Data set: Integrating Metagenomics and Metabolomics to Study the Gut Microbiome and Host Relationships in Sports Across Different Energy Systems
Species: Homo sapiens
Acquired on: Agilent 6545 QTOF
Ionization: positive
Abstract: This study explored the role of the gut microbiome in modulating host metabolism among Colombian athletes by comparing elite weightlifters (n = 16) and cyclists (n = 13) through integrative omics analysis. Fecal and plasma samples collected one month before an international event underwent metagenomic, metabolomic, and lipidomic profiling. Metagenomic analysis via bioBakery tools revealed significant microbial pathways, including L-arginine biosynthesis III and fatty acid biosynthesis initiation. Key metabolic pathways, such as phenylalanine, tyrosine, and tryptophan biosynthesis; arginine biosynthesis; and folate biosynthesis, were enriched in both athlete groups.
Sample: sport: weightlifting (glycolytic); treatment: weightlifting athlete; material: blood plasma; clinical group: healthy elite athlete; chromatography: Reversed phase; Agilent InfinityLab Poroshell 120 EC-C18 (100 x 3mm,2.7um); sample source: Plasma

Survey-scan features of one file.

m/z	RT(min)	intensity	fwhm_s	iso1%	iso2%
1050.163	12.06	3.0e3	4	101	-
596.372	12.06	2.6e3	6	-	-
1041.682	12.06	2.2e3	5	65	-
559.804	12.06	1.6e3	8	-	-
166.062	12.06	1.5e3	6	-	-
227.201	12.06	1.4e3	23	-	-
790.491	12.06	1.3e3	4	-	-
1034.687	12.08	5.2e3	5	75	-
805.008	12.08	4.1e3	6	76	-
624.282	12.08	2.9e3	8	41	44
820.479	12.08	2.2e3	5	139	-
593.278	12.08	2.0e3	9	-	-
621.321	12.08	1.7e3	10	-	-
485.363	12.08	1.5e3	15	-	-
605.278	12.10	2.1e3	11	-	-
714.345	12.10	1.8e3	7	-	-
644.459	12.10	1.4e3	25	-	-
614.249	12.10	1.3e3	9	-	-
502.328	12.11	9.0e3	5	30	-
627.260	12.11	2.5e3	5	52	-
689.260	12.11	2.3e3	10	56	-
417.336	12.11	2.0e3	3	-	-
277.180	12.11	2.0e3	7	-	-
645.267	12.11	1.8e3	13	62	-
612.250	12.11	1.8e3	9	-	-
613.243	12.11	1.6e3	12	-	-
669.203	12.11	1.5e3	4	-	-
428.374	12.13	3.0e3	6	-	-
476.375	12.13	2.8e3	4	-	-
679.232	12.13	1.8e3	5	-	-
222.114	12.13	1.3e3	6	-	-
600.433	12.14	1.4e3	20	-	-
414.359	12.16	4.7e3	6	-	-
532.381	12.16	1.3e3	5	-	-
135.117	12.16	1.2e3	45	-	-
530.324	12.18	5.8e3	4	-	-
119.086	12.18	3.1e3	9	-	-
199.073	12.18	1.7e3	6	-	-
299.162	12.19	6.3e3	5	-	-
105.034	12.19	4.9e3	10	-	-
163.076	12.19	4.2e3	13	-	-
421.233	12.19	3.8e3	5	28	-
77.039	12.19	2.5e3	8	-	-
365.137	12.19	2.3e3	8	-	-
89.940	12.21	1.3e3	29	-	-
394.329	12.23	1.5e3	4	-	-
594.354	12.24	6.4e3	4	36	-
298.367	12.24	1.4e3	4	-	-
511.402	12.26	3.6e3	12	-	-
548.313	12.26	2.1e3	6	-	-
544.381	12.26	2.0e3	9	-	-
165.054	12.26	1.1e3	9	-	-
416.373	12.28	3.2e3	7	-	-
539.246	12.28	1.5e3	10	-	-
534.293	12.28	1.2e3	13	-	-
369.353	12.28	1.2e3	21	-	-
114.091	12.29	1.2e3	21	-	-
219.174	12.31	1.3e3	7	-	-
452.374	12.33	7.6e3	5	19	-
466.330	12.33	1.6e3	4	-	-
263.237	12.33	1.5e3	12	-	-
414.358	12.34	5.5e3	4	29	-
358.369	12.34	4.7e3	5	-	-
468.310	12.34	2.7e3	3	-	-
395.276	12.34	2.0e3	4	-	-
355.285	12.34	1.3e3	4	-	-
385.380	12.36	1.7e3	7	-	-
458.349	12.36	1.7e3	7	-	-
101.060	12.38	6.2e3	6	-	-
111.044	12.38	5.4e3	5	-	-
281.173	12.38	5.3e3	5	-	-
309.328	12.38	4.7e3	4	-	-
398.363	12.38	3.7e3	7	-	-
83.050	12.38	2.6e3	4	-	-
185.118	12.38	2.2e3	6	-	-
129.055	12.38	2.0e3	5	-	-
464.314	12.39	7.1e3	6	26	-
440.410	12.39	2.2e3	5	-	-
530.359	12.41	6.6e3	5	30	-
568.428	12.41	1.3e3	47	-	-
104.107	12.43	8.9e3	5	10	-
369.385	12.43	4.8e3	7	22	-
548.312	12.43	4.7e3	4	-	-
532.366	12.43	4.2e3	6	-	-
632.263	12.43	2.8e3	4	-	-
492.349	12.43	2.4e3	5	-	-
491.849	12.43	2.3e3	7	-	-
648.306	12.43	1.7e3	5	-	-
599.246	12.43	1.7e3	4	-	-
609.276	12.43	1.6e3	5	-	-
546.336	12.43	1.4e3	4	-	-
522.876	12.43	1.4e3	11	-	-
184.073	12.44	7.4e3	7	-	-
500.362	12.44	4.8e3	5	54	-
355.070	12.44	3.2e3	3	-	-
360.363	12.44	3.0e3	6	-	-
339.344	12.44	1.6e3	14	-	-
319.285	12.46	3.5e3	6	-	-
443.206	12.46	3.4e3	5	-	-
341.266	12.46	2.8e3	6	-	-
421.225	12.46	2.3e3	5	-	-
787.657	12.46	1.7e3	13	-	-
586.327	12.46	1.6e3	4	-	-
652.411	12.46	1.3e3	17	-	-
822.540	12.46	1.2e3	11	-	-
478.346	12.47	4.9e3	7	56	-
469.835	12.47	3.2e3	5	57	-
459.179	12.47	2.9e3	7	-	-
905.484	12.47	1.2e3	29	-	-
447.822	12.49	4.3e3	5	66	-
456.336	12.51	3.0e3	6	72	-
894.637	12.51	1.6e3	11	-	-
850.609	12.52	3.6e3	5	62	-
425.809	12.52	3.1e3	5	57	-
161.096	12.52	1.9e3	6	-	-
273.185	12.52	1.6e3	5	-	-
101.948	12.52	1.3e3	6	-	-
371.101	12.54	8.7e3	5	26	-
149.045	12.54	7.1e3	5	-	-
411.094	12.54	4.3e3	7	-	-
225.061	12.54	4.2e3	7	-	-
209.012	12.54	2.7e3	8	-	-
149.059	12.54	2.2e3	5	-	-
403.796	12.54	1.5e3	4	-	-
386.364	12.54	1.5e3	4	-	-
225.044	12.56	8.2e3	6	-	-
355.070	12.56	7.3e3	4	38	22
297.082	12.56	4.9e3	7	-	-
224.064	12.56	4.1e3	6	-	-
279.232	12.56	3.8e3	8	-	-
207.033	12.56	3.6e3	4	-	-
324.363	12.59	4.2e3	8	-	-
302.020	12.61	3.0e3	66	-	-
399.178	12.61	2.5e3	8	-	-
102.947	12.61	1.2e3	20	-	-
111.008	12.62	9.4e3	4	-	-
361.223	12.62	9.4e3	5	36	-
121.039	12.62	8.1e3	5	-	-
757.623	12.62	7.9e3	5	-	-
259.154	12.62	7.4e3	5	16	-
301.141	12.62	6.8e3	5	16	-
93.034	12.62	6.2e3	5	-	-
496.374	12.62	5.2e3	7	36	-
139.003	12.62	5.2e3	4	-	-
809.649	12.62	4.9e3	8	-	-
306.091	12.62	4.9e3	4	-	-
718.577	12.62	4.3e3	6	-	-
706.539	12.62	4.3e3	6	44	-
68.998	12.62	3.2e3	5	-	-
719.568	12.62	3.2e3	5	40	-
768.554	12.62	3.0e3	8	-	-
291.068	12.62	3.0e3	4	-	-
157.013	12.62	3.0e3	4	-	-
687.544	12.62	2.3e3	7	50	-
781.590	12.62	2.3e3	11	-	-
150.050	12.62	1.8e3	7	-	-
107.086	12.62	1.8e3	8	-	-
346.010	12.62	1.7e3	11	-	-
717.590	12.62	1.7e3	13	-	-
725.557	12.62	1.4e3	10	-	-
811.668	12.64	9.4e3	5	80	-
770.604	12.64	9.2e3	5	48	-
184.074	12.64	8.7e3	6	-	-
792.591	12.64	7.8e3	6	46	-
772.587	12.64	7.7e3	4	62	-
598.387	12.64	7.0e3	4	33	-
705.590	12.64	6.6e3	6	49	15
191.143	12.64	6.6e3	5	-	-
506.362	12.64	6.5e3	6	34	-
746.603	12.64	5.5e3	6	47	-
732.606	12.64	5.0e3	5	-	-
729.591	12.64	4.2e3	5	69	-
731.605	12.64	3.4e3	6	-	-
689.560	12.64	3.0e3	5	43	-
746.570	12.64	3.0e3	8	39	-
701.560	12.64	2.4e3	5	-	-
818.605	12.64	2.2e3	6	-	-
715.575	12.64	2.2e3	4	-	-
150.040	12.64	2.0e3	7	-	-
820.617	12.64	1.9e3	6	-	-
95.086	12.64	1.9e3	15	-	-
752.558	12.64	1.8e3	11	-	-
773.652	12.64	1.5e3	6	-	-
822.637	12.64	1.5e3	7	-	-
118.967	12.64	1.4e3	29	-	-
854.697	12.64	1.3e3	4	-	-
165.091	12.64	1.3e3	12	-	-
521.345	12.64	1.2e3	24	-	-
775.603	12.64	1.2e3	6	-	-
496.419	12.64	1.1e3	8	-	-
360.363	12.66	6.5e3	5	29	-
355.285	12.66	4.5e3	3	18	-
209.154	12.66	2.1e3	9	-	-
426.359	12.66	1.8e3	5	-	-
133.102	12.66	1.5e3	25	-	-
657.479	12.66	1.5e3	7	-	-
263.238	12.66	1.5e3	37	-	-
221.154	12.66	1.4e3	6	-	-
222.112	12.66	1.4e3	32	-	-
96.938	12.66	1.3e3	12	-	-
123.117	12.66	1.2e3	47	-	-
385.293	12.67	5.2e3	7	27	-
149.046	12.67	4.8e3	6	-	-
395.278	12.67	4.3e3	5	-	-
380.337	12.67	3.1e3	6	-	-
460.294	12.67	1.5e3	5	-	-
363.312	12.69	6.8e3	6	25	-
487.232	12.69	5.2e3	6	19	-
465.250	12.69	3.7e3	7	23	-
503.206	12.69	3.0e3	5	-	-
301.217	12.69	1.9e3	5	-	-
613.453	12.69	1.5e3	4	-	-
479.333	12.69	1.5e3	12	-	-
885.522	12.69	1.2e3	13	-	-
401.268	12.71	1.2e3	7	-	-
341.288	12.71	1.1e3	15	-	-
569.426	12.72	2.3e3	5	-	-
546.375	12.72	1.7e3	6	82	-
372.348	12.72	1.5e3	8	-	-
114.092	12.72	1.3e3	14	-	-
536.372	12.74	8.1e3	9	35	14
524.367	12.74	5.4e3	6	36	-
165.055	12.74	1.6e3	28	-	-
884.500	12.74	1.4e3	25	-	-
326.398	12.74	1.3e3	12	-	-
122.054	12.74	1.2e3	63	-	-
515.847	12.74	1.2e3	6	-	-
502.349	12.76	4.6e3	7	59	-
525.399	12.76	2.9e3	7	44	-
158.154	12.77	1.3e3	21	-	-
480.335	12.79	4.3e3	8	52	-
481.374	12.79	3.9e3	6	-	-
327.201	12.79	1.2e3	7	-	-
339.196	12.80	7.4e3	5	29	-
471.822	12.80	2.5e3	7	52	-
493.834	12.80	2.0e3	8	-	-
942.635	12.80	1.7e3	9	50	-
118.098	12.80	1.4e3	63	-	-
437.347	12.82	7.1e3	4	36	-
395.277	12.82	4.3e3	5	-	-
449.810	12.82	3.2e3	7	47	-
133.086	12.82	3.2e3	10	-	-
355.285	12.82	2.9e3	4	-	-
227.202	12.82	1.5e3	5	-	-
534.394	12.82	1.4e3	5	-	-
151.097	12.82	1.4e3	10	-	-
772.469	12.82	1.3e3	8	-	-
341.306	12.84	9.0e3	5	20	-
305.269	12.84	4.3e3	5	-	-
898.610	12.84	4.1e3	9	48	-
458.322	12.84	3.1e3	7	56	-
366.324	12.84	1.8e3	10	-	-
547.233	12.84	1.7e3	8	-	-
482.376	12.84	1.7e3	9	-	-
57.070	12.84	1.7e3	27	-	-
115.964	12.84	1.4e3	28	-	-
111.117	12.84	1.4e3	12	-	-
445.293	12.84	1.3e3	7	-	-
239.149	12.84	1.2e3	13	-	-
429.320	12.85	7.0e3	6	22	-
496.377	12.85	5.3e3	6	20	-
531.258	12.85	5.3e3	6	22	-
311.295	12.85	4.9e3	5	-	-
424.364	12.85	4.5e3	6	32	-
407.336	12.85	2.9e3	6	-	-
105.070	12.85	2.5e3	15	-	-
195.122	12.85	2.4e3	6	-	-
177.112	12.85	1.5e3	17	-	-
728.442	12.87	2.2e3	5	-	-
494.361	12.89	3.4e3	5	-	-
725.558	12.90	1.3e3	22	-	-
788.668	12.90	1.3e3	11	-	-
646.280	12.92	6.5e3	6	50	23
506.361	12.92	6.5e3	5	-	-
98.984	12.92	5.9e3	9	-	-
623.291	12.92	4.9e3	5	56	-
626.297	12.92	4.8e3	6	48	46
224.128	12.92	4.2e3	68	-	-
869.374	12.92	2.3e3	6	-	-
566.340	12.92	2.2e3	5	-	-
662.254	12.92	2.1e3	5	-	-
608.324	12.92	2.1e3	4	-	-
846.542	12.92	1.5e3	25	-	-
616.269	12.92	1.4e3	5	-	-
891.351	12.92	1.4e3	6	-	-
865.529	12.92	1.1e3	27	-	-
888.522	12.92	1.1e3	21	-	-
487.280	12.94	3.8e3	4	-	-
606.286	12.94	2.8e3	6	-	-
821.530	12.94	2.3e3	16	-	-
607.292	12.94	2.1e3	6	-	-
259.169	12.94	1.9e3	6	-	-
691.278	12.94	1.3e3	6	-	-
135.117	12.95	1.3e3	20	-	-
268.302	12.95	1.3e3	5	-	-
807.635	12.95	1.2e3	20	-	-
468.390	12.97	7.2e3	5	33	-
575.284	12.97	5.4e3	6	30	-
473.346	12.97	3.3e3	5	-	-
463.342	12.97	2.3e3	15	-	-
573.408	12.97	1.6e3	7	-	-
684.204	12.97	1.3e3	14	-	-
85.942	12.99	2.5e3	9	-	-
368.426	12.99	1.5e3	5	-	-
591.258	12.99	1.4e3	7	-	-
489.319	12.99	1.3e3	7	-	-
883.497	12.99	1.2e3	38	-	-
222.112	13.00	1.6e3	21	-	-
133.101	13.00	1.5e3	12	-	-
301.141	13.00	1.4e3	7	-	-
705.480	13.00	1.3e3	10	-	-
661.452	13.02	2.0e3	11	64	-
163.112	13.04	1.7e3	9	-	-
121.072	13.04	1.5e3	22	-	-
512.416	13.05	7.7e3	6	23	-
232.170	13.05	3.9e3	5	-	-
617.427	13.05	3.0e3	6	44	-
529.381	13.05	1.8e3	10	57	-
326.399	13.05	1.2e3	10	-	-
619.310	13.07	3.0e3	6	-	-
339.345	13.07	2.9e3	45	-	-
517.373	13.07	2.1e3	7	-	-
121.040	13.07	1.3e3	10	-	-
312.363	13.09	9.1e3	8	19	-
573.400	13.09	3.1e3	9	47	-
607.182	13.09	2.3e3	8	-	-
121.101	13.09	1.5e3	14	-	-
472.326	13.09	1.5e3	9	-	-
59.931	13.09	1.4e3	16	-	-
381.207	13.09	1.4e3	4	-	-
503.334	13.09	1.3e3	19	-	-
114.092	13.09	1.3e3	13	-	-
311.295	13.10	4.9e3	5	-	-
880.478	13.10	2.8e3	15	66	-
118.967	13.10	1.6e3	21	-	-
406.330	13.10	1.5e3	27	-	-
298.365	13.10	1.4e3	14	-	-
277.215	13.10	1.3e3	8	-	-
862.508	13.10	1.2e3	26	-	-
719.578	13.10	1.2e3	28	-	-
732.606	13.12	3.0e3	14	43	-
473.362	13.12	3.0e3	4	-	-
478.330	13.12	3.0e3	29	-	-
71.940	13.12	2.4e3	11	-	-
889.529	13.12	2.2e3	9	-	-
884.498	13.12	2.2e3	16	57	-
165.091	13.12	2.1e3	15	-	-
247.206	13.12	1.9e3	13	-	-
191.143	13.12	1.8e3	5	-	-
750.542	13.12	1.4e3	18	-	-
786.654	13.13	9.3e3	8	-	-
556.444	13.13	6.8e3	7	34	-
279.232	13.13	6.7e3	5	-	-
504.307	13.13	6.5e3	5	42	-
619.492	13.13	4.4e3	14	56	-
464.314	13.13	3.7e3	5	29	-
904.478	13.13	3.4e3	14	77	-
291.232	13.13	3.2e3	14	-	-
360.290	13.13	3.0e3	4	-	-
772.616	13.13	2.1e3	15	-	-
221.190	13.13	2.0e3	8	-	-
447.347	13.13	1.8e3	14	-	-
908.508	13.13	1.7e3	21	-	-
920.453	13.13	1.5e3	29	70	-
505.350	13.13	1.4e3	8	-	-
755.541	13.13	1.4e3	20	-	-
788.555	13.13	1.2e3	13	-	-
930.493	13.13	1.2e3	11	-	-
465.357	13.13	1.1e3	4	-	-
529.375	13.15	4.0e3	9	40	-
485.351	13.15	3.9e3	8	38	44
882.494	13.15	2.2e3	15	-	-
78.997	13.15	1.6e3	6	-	-
287.201	13.15	1.5e3	5	-	-
117.935	13.15	1.3e3	57	-	-
830.569	13.17	6.3e3	20	-	-
485.384	13.17	1.4e3	5	-	-
74.937	13.17	1.3e3	11	-	-
165.055	13.17	1.2e3	11	-	-
601.473	13.17	1.2e3	7	-	-
359.208	13.17	1.1e3	6	-	-
441.323	13.18	3.7e3	10	-	-
414.322	13.18	2.6e3	12	-	-
271.154	13.18	2.5e3	9	-	-
102.092	13.18	2.4e3	20	-	-
680.429	13.18	1.8e3	10	-	-
717.591	13.18	1.8e3	12	-	-
315.181	13.18	1.5e3	9	-	-
807.630	13.18	1.2e3	5	-	-
566.340	13.20	3.6e3	7	34	-
397.296	13.20	3.0e3	10	-	-
549.363	13.20	2.3e3	8	-	-
943.111	13.20	2.1e3	6	67	-
613.262	13.20	1.8e3	9	-	-
618.265	13.20	1.4e3	7	-	-
626.297	13.22	8.1e3	8	44	44
550.829	13.22	8.1e3	5	68	-
535.356	13.22	7.2e3	4	45	-
1070.217	13.22	6.9e3	5	-	-
623.291	13.22	6.6e3	8	61	14
